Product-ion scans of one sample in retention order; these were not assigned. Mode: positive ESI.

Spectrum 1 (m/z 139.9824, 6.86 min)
# m/z  int
139.9823  0.810
116.9664  1.000
98.9847  0.032
98.9561  0.068
80.9457  0.159
74.0972  0.042
56.9656  0.025

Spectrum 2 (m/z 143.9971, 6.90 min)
# m/z  int
125.9865  0.025
120.9810  0.044
102.9708  0.156
98.0605  0.069
91.0285  0.068
89.0216  0.023
88.0238  0.214
84.9603  1.000
81.0707  0.021
80.0165  0.052
79.0185  0.486
72.0815  0.060
70.0133  0.092
56.9656  0.046

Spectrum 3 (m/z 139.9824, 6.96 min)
# m/z  int
139.9823  0.872
116.9664  1.000
98.9849  0.023
98.9561  0.068
80.9457  0.139
74.0971  0.041
56.9656  0.032

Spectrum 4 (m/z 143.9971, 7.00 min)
# m/z  int
143.9969  0.022
125.9866  0.026
120.9809  0.040
102.9707  0.170
100.0336  0.022
98.0606  0.064
91.0285  0.049
89.0215  0.022
88.0238  0.194
84.9603  1.000
80.0165  0.046
79.0185  0.438
72.0816  0.063
71.0111  0.022
70.0133  0.106
56.9656  0.053

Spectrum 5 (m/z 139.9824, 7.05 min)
# m/z  int
139.9823  0.783
116.9664  1.000
98.9845  0.025
98.9560  0.063
80.9457  0.121
74.0971  0.042
56.9656  0.029

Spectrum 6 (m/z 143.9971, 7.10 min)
# m/z  int
143.9971  0.022
125.9865  0.025
120.9812  0.039
102.9708  0.156
100.0336  0.023
98.0606  0.067
91.0285  0.058
88.0238  0.190
84.9604  1.000
80.0166  0.038
79.0186  0.410
72.0815  0.064
70.0133  0.092
56.9656  0.050

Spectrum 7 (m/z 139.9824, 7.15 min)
# m/z  int
139.9823  0.815
116.9664  1.000
98.9846  0.024
98.9562  0.060
80.9457  0.158
74.0972  0.034
56.9656  0.029

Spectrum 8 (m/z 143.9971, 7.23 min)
# m/z  int
143.9969  0.025
125.9866  0.024
120.9812  0.053
102.9708  0.174
100.0336  0.030
98.0606  0.068
91.0284  0.069
88.0238  0.214
84.9603  1.000
80.0165  0.053
79.0185  0.527
72.0815  0.067
70.0132  0.121
56.9656  0.060

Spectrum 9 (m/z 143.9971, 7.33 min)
# m/z  int
143.9972  0.023
125.9864  0.025
120.9810  0.046
102.9707  0.164
98.0606  0.061
91.0284  0.049
89.0215  0.020
88.0237  0.199
84.9603  1.000
80.0165  0.042
79.0185  0.442
72.0815  0.055
70.0132  0.095
56.9655  0.054

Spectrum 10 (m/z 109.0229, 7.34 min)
# m/z  int
98.0141  0.045
95.0122  0.102
86.0069  1.000
79.0184  0.025
77.0017  0.116
74.9983  0.065

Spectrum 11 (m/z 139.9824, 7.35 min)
# m/z  int
139.9823  0.787
116.9664  1.000
98.9849  0.031
98.9561  0.059
80.9457  0.141
74.0972  0.044
56.9655  0.032

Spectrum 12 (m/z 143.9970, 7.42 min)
# m/z  int
143.9973  0.023
125.9865  0.026
120.9812  0.045
102.9708  0.148
100.0336  0.029
98.0606  0.069
91.0285  0.068
89.0218  0.031
88.0238  0.210
84.9603  1.000
80.0166  0.058
79.0185  0.514
72.0815  0.053
70.0133  0.096
56.9656  0.045

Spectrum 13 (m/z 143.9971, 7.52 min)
# m/z  int
125.9865  0.023
120.9811  0.045
102.9707  0.151
100.0335  0.024
98.0606  0.074
91.0284  0.067
88.0237  0.207
84.9603  1.000
80.0165  0.052
79.0185  0.468
72.0814  0.059
70.0133  0.106
56.9656  0.047

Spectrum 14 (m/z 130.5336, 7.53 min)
# m/z  int
113.9641  0.272
110.0205  0.021
99.0143  0.025
96.0099  0.070
87.0046  1.000
77.9994  0.171

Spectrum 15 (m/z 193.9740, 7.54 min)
# m/z  int
170.9725  1.000
170.9586  0.216
152.9487  0.192
142.9782  0.239
141.9705  0.324
135.0442  0.331
133.9553  0.044
130.0167  0.210
129.9793  0.041
111.9687  0.174
108.9614  0.204
107.9604  0.041
101.0603  0.253
87.0445  0.061
82.9336  0.047
60.0532  0.159
59.0499  0.361
58.0659  0.133

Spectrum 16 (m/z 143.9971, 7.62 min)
# m/z  int
125.9866  0.020
120.9812  0.041
102.9707  0.139
100.0335  0.025
98.0604  0.060
91.0285  0.073
89.0217  0.026
88.0238  0.234
84.9603  1.000
80.0165  0.068
79.0185  0.549
72.0814  0.063
70.0133  0.135
56.9656  0.046

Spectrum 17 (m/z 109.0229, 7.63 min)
# m/z  int
98.0141  0.025
95.0122  0.081
86.0070  1.000
77.0018  0.106
74.9983  0.043

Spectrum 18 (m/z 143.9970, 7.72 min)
# m/z  int
143.9968  0.026
120.9812  0.039
102.9707  0.159
100.0339  0.022
98.0606  0.070
91.0284  0.080
89.0218  0.024
88.0238  0.233
84.9603  1.000
80.0166  0.060
79.0185  0.578
72.0815  0.067
70.0133  0.109
56.9657  0.047

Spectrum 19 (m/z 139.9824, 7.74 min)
# m/z  int
139.9823  0.823
116.9664  1.000
98.9844  0.035
98.9562  0.061
80.9457  0.141
74.0972  0.038
56.9656  0.031

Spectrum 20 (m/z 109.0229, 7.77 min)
# m/z  int
98.0141  0.029
95.0121  0.074
86.0070  1.000
84.0035  0.023
79.0184  0.022
77.0018  0.131
74.9983  0.055
67.0550  0.021
65.9930  0.020

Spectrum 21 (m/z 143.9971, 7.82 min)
# m/z  int
143.9971  0.025
125.9865  0.025
120.9811  0.046
102.9708  0.157
100.0336  0.022
98.0606  0.070
91.0284  0.077
89.0215  0.021
88.0238  0.220
84.9604  1.000
81.0706  0.023
80.0166  0.067
79.0186  0.580
72.0815  0.057
70.0133  0.119
56.9656  0.059

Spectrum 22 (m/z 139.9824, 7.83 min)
# m/z  int
139.9823  0.790
116.9665  1.000
98.9849  0.040
98.9561  0.067
80.9457  0.141
74.0972  0.043
56.9656  0.038

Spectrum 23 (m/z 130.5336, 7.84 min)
# m/z  int
113.9641  0.250
99.0141  0.027
96.0099  0.075
87.0047  1.000
77.9994  0.173

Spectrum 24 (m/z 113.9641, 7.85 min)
# m/z  int
96.0812  0.053
91.0582  0.029
91.0016  0.160
90.9483  0.123
86.0606  0.058
80.0351  0.171
79.0550  0.051
72.9378  0.170
72.0814  0.030
71.0298  1.000
69.0705  0.033
62.0245  0.094
55.9352  0.035

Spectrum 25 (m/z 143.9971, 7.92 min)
# m/z  int
125.9865  0.026
120.9811  0.049
102.9708  0.153
100.0338  0.029
98.0606  0.057
91.0283  0.072
89.0216  0.021
88.0237  0.214
84.9603  1.000
81.0707  0.023
80.0165  0.061
79.0185  0.585
72.0815  0.073
70.0133  0.114
56.9656  0.060

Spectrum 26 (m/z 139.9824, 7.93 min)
# m/z  int
139.9823  0.804
116.9664  1.000
98.9847  0.036
98.9560  0.060
80.9457  0.141
74.0972  0.061
56.9656  0.036

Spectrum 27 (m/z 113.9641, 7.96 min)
# m/z  int
113.9640  0.031
100.0063  0.035
96.0815  0.049
91.0578  0.027
91.0016  0.166
90.9482  0.118
86.0605  0.075
81.9965  0.039
80.0350  0.162
79.0548  0.059
72.9378  0.156
72.0814  0.041
71.0298  1.000
68.0503  0.048
62.0245  0.067

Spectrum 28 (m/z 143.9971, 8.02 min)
# m/z  int
143.9969  0.023
125.9866  0.031
120.9811  0.047
102.9708  0.156
100.0336  0.037
98.0606  0.070
91.0284  0.093
89.0218  0.021
88.0238  0.270
84.9603  1.000
80.0165  0.082
79.0185  0.656
72.0815  0.068
70.0133  0.141
56.9655  0.057

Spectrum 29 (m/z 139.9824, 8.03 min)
# m/z  int
139.9823  0.773
116.9665  1.000
98.9847  0.033
98.9562  0.065
80.9457  0.160
74.0971  0.054
56.9657  0.040

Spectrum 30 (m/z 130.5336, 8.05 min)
# m/z  int
113.9640  0.274
99.0141  0.024
96.0098  0.076
87.0046  1.000
77.9994  0.185

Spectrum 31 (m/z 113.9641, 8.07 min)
# m/z  int
100.0248  0.041
96.0815  0.043
91.0016  0.173
90.9483  0.107
86.0606  0.050
81.9965  0.029
80.0351  0.165
79.0549  0.052
72.9379  0.133
72.0816  0.033
71.0298  1.000
69.0705  0.050
68.0503  0.033
62.0245  0.060
55.9352  0.038

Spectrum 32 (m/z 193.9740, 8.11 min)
# m/z  int
170.9727  1.000
170.9586  0.234
152.9487  0.152
148.0274  0.042
142.9782  0.276
141.9704  0.280
135.0442  0.309
130.0169  0.213
129.9793  0.118
112.0064  0.033
111.9686  0.148
108.9614  0.167
107.9603  0.036
101.0603  0.154
82.9338  0.043
60.0534  0.152
59.0500  0.221
58.0659  0.065

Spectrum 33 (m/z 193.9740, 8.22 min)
# m/z  int
170.9727  1.000
170.9586  0.202
165.0183  0.198
156.9573  0.056
152.9477  0.199
142.9784  0.212
141.9703  0.252
135.0441  0.341
130.0169  0.173
129.9793  0.045
111.9687  0.122
108.9615  0.140
107.9601  0.057
101.0605  0.202
87.0447  0.045
60.0532  0.143
59.0499  0.247
58.0660  0.107

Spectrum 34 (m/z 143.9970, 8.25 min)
# m/z  int
143.9970  0.020
125.9865  0.031
120.9811  0.054
102.9707  0.161
100.0336  0.035
98.0605  0.078
91.0285  0.071
89.0216  0.030
88.0238  0.290
84.9603  1.000
80.0166  0.066
79.0185  0.691
72.0815  0.075
70.0132  0.129
56.9656  0.063

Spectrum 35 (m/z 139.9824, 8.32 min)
# m/z  int
139.9823  0.824
116.9665  1.000
98.9847  0.040
98.9561  0.060
80.9457  0.147
74.0971  0.057
56.9656  0.040

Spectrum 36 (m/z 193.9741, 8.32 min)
# m/z  int
170.9727  1.000
170.9589  0.185
156.9582  0.044
152.9487  0.175
142.9784  0.243
141.9802  0.035
141.9704  0.279
135.0446  0.320
133.9609  0.041
130.0171  0.216
129.9792  0.103
111.9688  0.144
108.9616  0.165
101.0600  0.119
87.0447  0.034
60.0532  0.060
59.0499  0.279
58.0659  0.060

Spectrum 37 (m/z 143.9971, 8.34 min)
# m/z  int
143.9969  0.022
120.9810  0.046
102.9708  0.151
100.0337  0.035
98.0605  0.067
91.0286  0.081
89.0218  0.037
88.0238  0.284
84.9603  1.000
80.0165  0.067
79.0185  0.652
72.0815  0.065
70.0133  0.151
56.9656  0.067

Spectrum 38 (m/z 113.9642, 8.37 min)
# m/z  int
100.0245  0.030
96.0813  0.041
91.0017  0.171
90.9481  0.095
86.0605  0.063
81.9964  0.039
80.0350  0.192
79.0549  0.074
72.9378  0.132
71.0298  1.000
69.0705  0.046
68.0502  0.037
62.0246  0.093
55.9351  0.045

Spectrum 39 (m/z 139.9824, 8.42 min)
# m/z  int
139.9822  0.810
116.9664  1.000
98.9844  0.030
98.9560  0.055
80.9457  0.160
74.0971  0.056
56.9656  0.041

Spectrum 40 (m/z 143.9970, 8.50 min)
# m/z  int
143.9969  0.023
125.9864  0.022
120.9811  0.045
102.9708  0.140
100.0337  0.025
98.0606  0.080
91.0284  0.085
89.0216  0.033
88.0238  0.271
84.9603  1.000
81.0707  0.022
80.0165  0.063
79.0186  0.659
72.0814  0.055
70.0133  0.144
56.9656  0.072

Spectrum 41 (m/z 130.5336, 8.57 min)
# m/z  int
113.9640  0.260
99.0142  0.028
96.0098  0.066
87.0046  1.000
77.9994  0.158

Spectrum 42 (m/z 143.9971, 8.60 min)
# m/z  int
143.9968  0.022
125.9865  0.029
120.9812  0.033
102.9707  0.151
100.0334  0.034
98.0606  0.070
91.0284  0.078
89.0220  0.027
88.0237  0.245
84.9603  1.000
82.0232  0.021
81.0705  0.024
80.0165  0.057
79.0185  0.583
72.0815  0.062
70.0133  0.120
56.9655  0.060

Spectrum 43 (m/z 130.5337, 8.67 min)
# m/z  int
113.9640  0.267
99.0143  0.026
96.0099  0.074
87.0046  1.000
77.9994  0.162

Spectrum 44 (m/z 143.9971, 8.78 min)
# m/z  int
143.9975  0.021
125.9869  0.021
120.9813  0.033
102.9708  0.151
100.0337  0.039
98.0606  0.078
91.0284  0.093
89.0216  0.031
88.0238  0.315
84.9603  1.000
82.0229  0.021
81.0704  0.021
80.0166  0.083
79.0185  0.821
72.0815  0.059
71.0113  0.021
70.0133  0.174
56.9656  0.074

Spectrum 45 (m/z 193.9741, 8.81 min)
# m/z  int
170.9735  1.000
170.9589  0.267
156.9576  0.046
155.9750  0.038
152.9479  0.229
148.0276  0.046
142.9787  0.155
141.9705  0.268
135.0443  0.292
130.0165  0.208
129.9788  0.036
111.9689  0.138
108.9615  0.243
101.0603  0.142
81.9108  0.033
60.0532  0.136
59.0499  0.216
58.0661  0.100

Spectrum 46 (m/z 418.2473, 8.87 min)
# m/z  int
365.1994  0.715
277.1453  0.034
235.1002  0.107
233.1206  0.048
191.0737  0.178
189.0944  0.269
165.0581  0.065
147.0473  1.000
145.0681  0.497
121.0319  0.047
95.0164  0.294
77.0060  0.191

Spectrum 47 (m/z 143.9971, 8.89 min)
# m/z  int
125.9863  0.024
120.9811  0.029
102.9707  0.164
100.0339  0.030
98.0605  0.061
91.0282  0.110
89.0217  0.036
88.0237  0.309
84.9603  1.000
82.0229  0.029
81.0704  0.021
80.0164  0.082
79.0185  0.726
72.0815  0.066
70.0133  0.154
56.9656  0.067

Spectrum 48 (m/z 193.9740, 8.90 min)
# m/z  int
170.9724  1.000
170.9587  0.222
152.9472  0.240
148.0271  0.036
142.9784  0.162
141.9703  0.245
135.0443  0.443
133.9557  0.041
130.0169  0.253
129.9796  0.045
111.9688  0.129
108.9615  0.185
107.9602  0.068
101.0600  0.132
87.0445  0.040
60.0533  0.127
59.0500  0.248
58.0659  0.133

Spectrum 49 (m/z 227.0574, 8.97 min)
# m/z  int
225.0077  0.056
219.0177  0.106
217.0385  0.063
201.0072  0.049
177.0071  0.090
163.0026  0.158
161.9693  0.038
158.9964  0.208
144.9921  0.092
131.9742  0.070
116.9862  0.031
113.9641  0.117
100.1125  0.035
98.9758  0.034
92.0580  0.041
91.0548  1.000
90.9769  0.046
84.9601  0.048

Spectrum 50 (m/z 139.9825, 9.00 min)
# m/z  int
139.9823  0.876
116.9664  1.000
98.9846  0.032
98.9563  0.055
80.9457  0.144
74.0972  0.074
56.9656  0.044

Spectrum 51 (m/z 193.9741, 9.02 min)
# m/z  int
170.9733  1.000
170.9587  0.249
152.9477  0.206
148.0275  0.042
142.9783  0.070
141.9703  0.320
135.0442  0.369
134.0813  0.031
133.9509  0.038
130.0164  0.225
129.9788  0.055
111.9688  0.181
108.9615  0.224
107.9604  0.040
101.0602  0.134
60.0533  0.146
59.0499  0.177
58.0659  0.127

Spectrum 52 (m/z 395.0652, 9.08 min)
# m/z  int
369.0853  0.067
351.1062  1.000
333.0948  0.041
327.0754  0.390
309.0962  0.162
309.0652  0.195
271.0426  0.099
237.0280  0.036
227.0528  0.094
219.0173  0.053
207.0325  0.027
167.0327  0.029
147.0421  0.030

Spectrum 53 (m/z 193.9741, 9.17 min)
# m/z  int
174.0152  0.030
170.9734  1.000
170.9586  0.283
152.9482  0.215
148.0277  0.031
144.9494  0.030
142.9785  0.187
141.9706  0.278
135.0443  0.351
130.0168  0.273
129.9793  0.060
111.9689  0.130
108.9617  0.303
101.0601  0.158
87.0445  0.041
60.0533  0.113
59.0500  0.216
58.0660  0.120

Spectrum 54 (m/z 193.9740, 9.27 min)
# m/z  int
170.9734  1.000
170.9588  0.209
152.9475  0.190
148.0277  0.050
142.9777  0.225
141.9707  0.184
135.0444  0.306
130.0171  0.223
129.9798  0.040
112.0068  0.039
111.9690  0.111
108.9617  0.244
107.9604  0.032
101.0601  0.157
87.0446  0.048
60.0533  0.105
59.0499  0.259
58.0660  0.064

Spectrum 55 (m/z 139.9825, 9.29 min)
# m/z  int
139.9823  0.800
116.9664  1.000
98.9847  0.037
98.9561  0.061
80.9457  0.144
74.0972  0.080
56.9656  0.047

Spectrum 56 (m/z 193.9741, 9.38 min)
# m/z  int
170.9732  1.000
170.9587  0.386
152.9466  0.303
142.9782  0.237
141.9702  0.296
135.1158  0.046
135.0440  0.464
130.0170  0.334
129.9790  0.064
111.9688  0.147
108.9616  0.316
107.9604  0.062
101.0602  0.158
87.0450  0.045
82.9339  0.048
60.0533  0.127
59.0500  0.271
58.0659  0.076

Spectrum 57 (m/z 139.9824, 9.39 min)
# m/z  int
139.9823  0.815
116.9663  1.000
98.9847  0.031
98.9560  0.064
80.9457  0.148
74.0970  0.071
56.9655  0.050

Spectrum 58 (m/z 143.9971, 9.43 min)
# m/z  int
125.9864  0.027
120.9813  0.041
102.9707  0.147
100.0339  0.026
98.0606  0.064
91.0284  0.089
89.0218  0.024
88.0238  0.282
84.9603  1.000
82.0233  0.024
81.0706  0.020
80.0166  0.067
79.0185  0.666
72.0816  0.063
70.0133  0.137
56.9656  0.071

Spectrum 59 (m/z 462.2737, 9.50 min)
# m/z  int
462.2705  0.032
409.2255  0.378
367.1781  0.033
279.1259  0.033
235.0999  0.061
191.0735  0.265
189.0941  0.102
165.0577  0.049
147.0473  1.000
145.0681  0.243
121.0320  0.047
95.0165  0.222
77.0060  0.139

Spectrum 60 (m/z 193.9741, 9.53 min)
# m/z  int
170.9733  1.000
170.9587  0.338
156.9581  0.051
152.9472  0.311
148.0278  0.056
142.9784  0.198
141.9707  0.333
135.0444  0.380
133.9253  0.048
130.0170  0.386
129.9791  0.066
111.9688  0.189
108.9618  0.253
107.9604  0.067
101.0603  0.206
60.0533  0.080
59.0500  0.285
58.0660  0.161

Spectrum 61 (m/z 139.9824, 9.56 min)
# m/z  int
139.9823  0.838
116.9664  1.000
98.9847  0.028
98.9561  0.070
80.9457  0.143
74.0971  0.086
56.9656  0.050

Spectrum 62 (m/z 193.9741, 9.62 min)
# m/z  int
170.9734  1.000
170.9586  0.357
152.9475  0.225
148.0275  0.040
142.9783  0.187
141.9705  0.267
135.0442  0.433
130.0170  0.280
129.9789  0.115
122.0604  0.039
112.0065  0.041
111.9689  0.157
108.9616  0.270
107.9602  0.051
101.0602  0.190
60.0533  0.078
59.0500  0.257
58.0658  0.118

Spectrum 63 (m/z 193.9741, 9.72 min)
# m/z  int
170.9733  1.000
170.9584  0.396
152.9487  0.154
148.0273  0.054
142.9782  0.199
141.9704  0.308
135.0443  0.427
133.9525  0.042
130.0172  0.285
129.9791  0.045
111.9688  0.130
108.9613  0.169
101.0600  0.169
87.0445  0.050
82.9338  0.049
60.0534  0.058
59.0499  0.234
58.0659  0.124

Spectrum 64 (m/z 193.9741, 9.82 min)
# m/z  int
188.9680  0.040
170.9733  1.000
170.9588  0.334
152.9487  0.243
148.0273  0.057
142.9785  0.183
141.9709  0.268
135.0443  0.355
130.0172  0.274
129.9795  0.039
111.9687  0.106
108.9613  0.231
105.0340  0.038
101.0602  0.141
87.0446  0.038
60.0533  0.148
59.0499  0.196
58.0659  0.068

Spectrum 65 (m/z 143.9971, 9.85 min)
# m/z  int
143.9974  0.022
125.9866  0.028
120.9811  0.037
102.9707  0.160
100.0339  0.047
98.0606  0.067
91.0284  0.125
89.0218  0.040
88.0238  0.366
84.9603  1.000
82.0231  0.029
80.0165  0.085
79.0185  0.918
72.0814  0.067
71.0113  0.025
70.0133  0.189
56.9656  0.080

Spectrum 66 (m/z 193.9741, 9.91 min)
# m/z  int
170.9733  1.000
170.9586  0.361
152.9476  0.361
142.9785  0.217
141.9706  0.296
135.0441  0.350
133.9601  0.050
133.9513  0.049
130.0167  0.394
129.9792  0.070
112.0081  0.036
111.9687  0.167
108.9614  0.387
101.0601  0.190
64.0165  0.035
60.0533  0.155
59.0499  0.274
58.0659  0.151

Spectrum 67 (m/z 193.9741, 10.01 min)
# m/z  int
170.9734  1.000
170.9588  0.253
152.9475  0.209
148.0277  0.039
147.9570  0.033
142.9782  0.205
141.9704  0.280
135.0443  0.339
130.0170  0.198
129.9792  0.048
111.9689  0.155
108.9616  0.244
107.9607  0.030
103.0393  0.043
101.0604  0.061
60.0533  0.049
59.0499  0.213
58.0659  0.066

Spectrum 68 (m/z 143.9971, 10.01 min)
# m/z  int
143.9975  0.020
125.9869  0.023
120.9814  0.041
102.9707  0.158
100.0336  0.056
98.0606  0.084
91.0285  0.131
89.0218  0.044
88.0238  0.381
84.9603  1.000
82.0233  0.025
81.0705  0.024
80.0164  0.090
79.0186  0.996
72.0815  0.062
71.0114  0.025
70.0133  0.248
56.9656  0.087

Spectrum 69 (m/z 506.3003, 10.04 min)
# m/z  int
506.2989  0.068
453.2517  0.311
411.2032  0.027
279.1252  0.023
235.0997  0.087
191.0736  0.267
189.0941  0.093
165.0577  0.058
147.0473  1.000
145.0681  0.205
121.0319  0.046
95.0164  0.247
77.0060  0.146

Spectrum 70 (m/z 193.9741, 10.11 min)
# m/z  int
177.1116  0.045
170.9733  1.000
170.9587  0.320
153.1271  0.055
152.9480  0.272
148.0282  0.042
142.9786  0.209
141.9708  0.288
135.0441  0.335
130.0165  0.227
111.9684  0.171
108.9613  0.271
107.9600  0.045
103.0392  0.050
101.0601  0.201
60.0533  0.123
59.0499  0.267
58.0659  0.070

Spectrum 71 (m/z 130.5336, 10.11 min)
# m/z  int
113.9641  0.264
110.0206  0.024
99.0143  0.028
96.0098  0.075
87.0046  1.000
77.9994  0.169

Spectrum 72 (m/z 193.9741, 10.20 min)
# m/z  int
170.9734  1.000
170.9589  0.356
156.9579  0.043
152.9484  0.216
142.9782  0.207
141.9701  0.324
135.0445  0.408
130.0170  0.270
129.9793  0.068
111.9686  0.201
108.9614  0.313
107.9603  0.052
103.0393  0.050
101.0600  0.196
87.0443  0.042
60.0533  0.065
59.0499  0.303
58.0659  0.169

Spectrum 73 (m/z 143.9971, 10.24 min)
# m/z  int
125.9864  0.026
120.9811  0.034
102.9707  0.135
100.0337  0.046
98.0606  0.073
91.0285  0.164
89.0217  0.036
88.0238  0.406
84.9603  0.868
81.0706  0.022
80.0165  0.126
79.0185  1.000
72.0815  0.063
70.0133  0.209
56.9656  0.103

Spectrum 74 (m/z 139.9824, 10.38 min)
# m/z  int
139.9823  0.823
116.9664  1.000
98.9847  0.043
98.9561  0.078
80.9456  0.122
74.0970  0.103
56.9656  0.062

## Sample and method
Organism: Piper auritum
Mass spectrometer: Q Exactive
Run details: material: stem
Data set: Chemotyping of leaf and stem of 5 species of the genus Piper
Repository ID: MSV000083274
